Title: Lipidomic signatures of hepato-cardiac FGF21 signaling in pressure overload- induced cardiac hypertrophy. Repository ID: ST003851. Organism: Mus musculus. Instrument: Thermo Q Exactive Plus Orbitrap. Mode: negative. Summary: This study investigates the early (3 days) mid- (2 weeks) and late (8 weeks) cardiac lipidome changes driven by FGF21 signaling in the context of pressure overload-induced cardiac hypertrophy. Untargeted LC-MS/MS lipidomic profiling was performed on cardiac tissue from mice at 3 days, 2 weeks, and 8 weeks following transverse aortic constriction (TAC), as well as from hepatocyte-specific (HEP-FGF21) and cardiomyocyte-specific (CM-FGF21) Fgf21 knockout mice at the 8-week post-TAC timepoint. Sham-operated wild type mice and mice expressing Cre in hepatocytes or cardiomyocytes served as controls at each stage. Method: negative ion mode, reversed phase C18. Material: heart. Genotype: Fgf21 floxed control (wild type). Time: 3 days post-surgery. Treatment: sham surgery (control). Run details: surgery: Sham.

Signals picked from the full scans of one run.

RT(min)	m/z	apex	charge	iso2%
13.39	503.0157	6.8e4	-	-
13.39	559.0219	6.4e4	-	-
13.39	577.0321	6.2e4	-	-
13.41	212.9102	2.9e5	-	-
13.41	868.6451	2.2e5	1	-
13.41	676.5894	1.8e5	1	-
13.41	259.0012	1.6e5	-	-
13.41	873.6434	1.5e5	-	-
13.43	819.6613	2.2e5	1	-
13.43	877.4904	1.8e5	-	-
13.43	828.4862	1.8e5	1	-
13.43	894.6611	1.7e5	1	-
13.43	718.5615	1.6e5	-	-
13.43	762.6027	1.5e5	1	-
13.43	204.9887	7.8e4	-	-
13.43	842.6295	6.8e4	-	-
13.43	527.0351	6.6e4	-	-
13.44	960.6707	3.4e5	1	-
13.44	927.5065	2.1e5	1	-
13.44	774.5817	1.6e5	1	-
13.44	303.0076	7.1e4	-	-
13.46	878.5016	3.3e5	1	-
13.46	1005.6068	3.0e5	-	-
13.46	874.6657	2.4e5	-	-
13.46	925.6637	2.2e5	-	-
13.46	830.6090	1.3e5	-	-
13.46	505.0117	8.2e4	-	-
13.47	797.6434	3.4e5	1	30
13.47	797.6562	3.3e5	1	30
13.47	704.5615	2.8e5	-	-
13.47	990.7110	2.5e5	-	-
13.47	808.5865	1.6e5	-	-
13.47	822.6035	1.1e5	-	-
13.47	583.5337	6.4e4	-	-
13.49	870.6608	1.0e5	1	-
13.49	785.5907	7.7e4	-	-
13.49	634.5619	7.5e4	-	-
13.49	547.0583	7.1e4	-	-
13.50	417.0174	9.0e4	-	-
13.50	677.5455	8.6e4	-	-
13.50	1072.7382	7.2e4	-	-
13.50	173.0444	7.1e4	-	-
13.50	449.0068	6.5e4	-	-
13.50	609.0558	6.4e4	-	-
13.52	863.6867	3.3e5	1	-
13.52	844.6440	2.7e5	-	-
13.52	885.6109	1.1e5	-	-
13.52	269.0021	6.4e4	-	-
13.52	230.9860	6.3e4	-	-
13.52	545.0256	6.2e4	-	-
13.53	461.0436	7.6e4	-	-
13.53	619.0212	6.7e4	-	-
13.54	391.0022	9.2e4	-	-
13.54	207.0044	8.2e4	-	-
13.54	539.0351	7.4e4	-	-
13.54	182.9864	7.1e4	-	-
13.54	483.0457	6.8e4	-	-
13.55	686.5777	1.4e5	-	-
13.55	1048.7389	1.2e5	1	-
13.55	245.0039	1.0e5	-	-
13.55	928.6284	7.9e4	-	-
13.55	601.0309	7.7e4	-	-
13.55	877.6289	6.8e4	-	-
13.55	433.0486	6.7e4	-	-
13.55	509.0246	6.7e4	-	-
13.55	190.9928	6.5e4	-	-
13.55	918.6239	6.4e4	-	-
13.57	883.6926	1.3e5	1	-
13.57	1009.5694	1.3e5	1	-
13.57	784.5879	1.0e5	-	-
13.57	902.5069	9.6e4	-	-
13.57	257.0052	8.6e4	-	-
13.57	529.0309	7.8e4	-	-
13.57	298.9965	7.4e4	-	-
13.58	872.6185	2.9e5	1	-
13.58	903.5066	2.8e5	1	-
13.58	832.6101	1.9e5	1	-
13.58	854.5027	1.9e5	1	-
13.58	769.6236	1.9e5	1	-
13.58	974.6166	1.2e5	1	-
13.58	152.9958	9.8e4	-	-
13.58	625.0501	8.1e4	-	-
13.58	399.0268	7.7e4	-	-
13.58	238.9947	7.5e4	-	-
13.58	1008.5709	6.9e4	-	-
13.58	319.0391	6.3e4	-	-
13.58	381.0203	6.2e4	-	-
13.59	816.5932	2.9e5	1	-
13.59	276.9917	1.2e5	-	-
13.59	583.0399	8.3e4	-	-
13.59	929.5221	7.6e4	-	-
13.59	850.6106	7.6e4	1	-
13.59	403.0217	7.0e4	-	-
13.59	445.0320	6.6e4	-	-
13.59	195.0066	6.6e4	-	-
13.60	401.0426	7.2e4	-	-
13.60	467.0143	6.4e4	-	-
13.61	743.6085	2.3e5	-	-
13.61	702.5722	8.4e4	-	-
13.61	1213.7678	7.5e4	1	-
13.63	355.0205	1.5e5	-	-
13.63	268.9859	7.9e4	-	-
13.63	399.0103	6.4e4	-	-
13.63	397.0313	6.4e4	-	-
13.65	844.6086	3.4e5	1	-
13.65	592.5700	2.0e5	-	-
13.65	782.6088	1.7e5	1	-
13.65	910.6560	1.5e5	1	-
13.65	936.6718	1.3e5	1	-
13.65	176.9971	1.1e5	-	-
13.65	365.0249	8.5e4	-	-
13.65	189.0072	6.9e4	-	-
13.65	397.0112	6.9e4	-	-
13.66	156.9798	3.0e5	-	-
13.66	692.4937	3.0e5	-	-
13.66	750.5570	2.2e5	-	-
13.66	870.6246	1.2e5	-	-
13.66	830.6090	1.0e5	-	-
13.66	319.0028	9.7e4	-	-
13.66	212.9973	9.4e4	-	-
13.66	332.9986	9.0e4	-	-
13.66	851.5647	7.1e4	-	-
13.66	381.0001	6.9e4	-	-
13.66	473.0049	6.8e4	-	-
13.66	281.0058	6.6e4	-	-
13.66	557.0256	6.5e4	-	-
13.66	240.9904	6.3e4	-	-
13.66	515.0519	6.3e4	-	-
13.67	840.5747	1.1e5	1	-
13.67	162.9976	9.5e4	-	-
13.67	894.6240	7.7e4	-	-
13.67	493.0498	7.1e4	-	-
13.67	627.0293	6.4e4	-	-
13.69	201.8582	3.2e5	-	-
13.69	220.8868	3.1e5	-	-
13.69	921.5171	2.4e5	-	-
13.69	872.5126	2.3e5	-	-
13.69	1072.7386	2.1e5	1	-
13.69	670.6003	1.9e5	1	-
13.69	726.5819	1.9e5	-	-
13.69	871.6640	1.5e5	-	-
13.69	920.5180	1.2e5	-	-
13.71	845.6484	3.3e5	1	-
13.71	682.6000	1.9e5	-	-
13.71	451.0393	9.4e4	-	-
13.71	245.0042	7.4e4	-	-
13.72	912.6719	3.3e5	1	-
13.72	818.6297	1.9e5	-	-
13.73	680.5762	2.1e5	-	-
13.73	226.9945	1.4e5	-	-
13.73	742.5771	1.1e5	-	-
13.73	1098.7543	1.1e5	1	-
13.73	587.0153	6.9e4	-	-
13.75	1383.8738	2.9e5	1	-
13.75	686.5775	2.3e5	-	-
13.75	160.9726	2.0e5	-	-
13.75	776.5733	1.7e5	-	-
13.75	656.5570	1.7e5	-	-
13.75	618.5857	1.3e5	-	-
13.75	469.0296	1.2e5	-	-
13.75	212.9972	8.9e4	-	-
13.75	303.0077	7.3e4	-	-
13.75	435.0079	7.2e4	-	-
13.75	618.5761	7.0e4	-	-
13.75	319.0391	6.8e4	-	-
13.76	198.8636	1.7e5	-	-
13.76	423.0080	9.5e4	-	-
13.76	543.0468	8.1e4	-	-
13.76	792.5924	7.2e4	-	-
13.76	271.0014	6.9e4	-	-
13.76	589.0319	6.5e4	-	-
13.76	563.0335	6.3e4	-	-
13.76	871.6276	6.3e4	-	-
13.77	215.8453	1.1e5	-	-
13.77	259.9011	1.1e5	-	-
13.77	948.6731	1.0e5	1	-
13.77	243.8992	8.5e4	-	-
13.77	389.0062	7.7e4	-	-
13.77	367.0206	7.5e4	-	-
13.77	284.9971	6.5e4	-	-
13.77	597.0190	6.5e4	-	-
13.77	525.0560	6.3e4	-	-
13.78	727.5854	8.9e4	-	-
13.78	243.9530	8.8e4	-	-
13.80	907.6951	3.3e5	1	20
13.80	206.9418	1.1e5	-	-
13.80	255.0262	7.2e4	-	-
13.80	245.0035	6.6e4	-	-
13.80	1006.7291	6.3e4	-	-
13.81	1048.7391	1.6e5	1	-
13.81	695.5046	1.6e5	-	-
13.81	531.0270	7.3e4	-	-
13.81	321.0184	6.4e4	-	-
13.81	395.0155	6.4e4	-	-
13.82	993.6078	2.9e5	-	-
13.82	785.6456	2.4e5	1	-
13.82	785.6581	2.4e5	1	-
13.82	848.6396	1.2e5	-	-
13.82	212.9970	8.2e4	-	-
13.82	174.9977	7.2e4	-	-
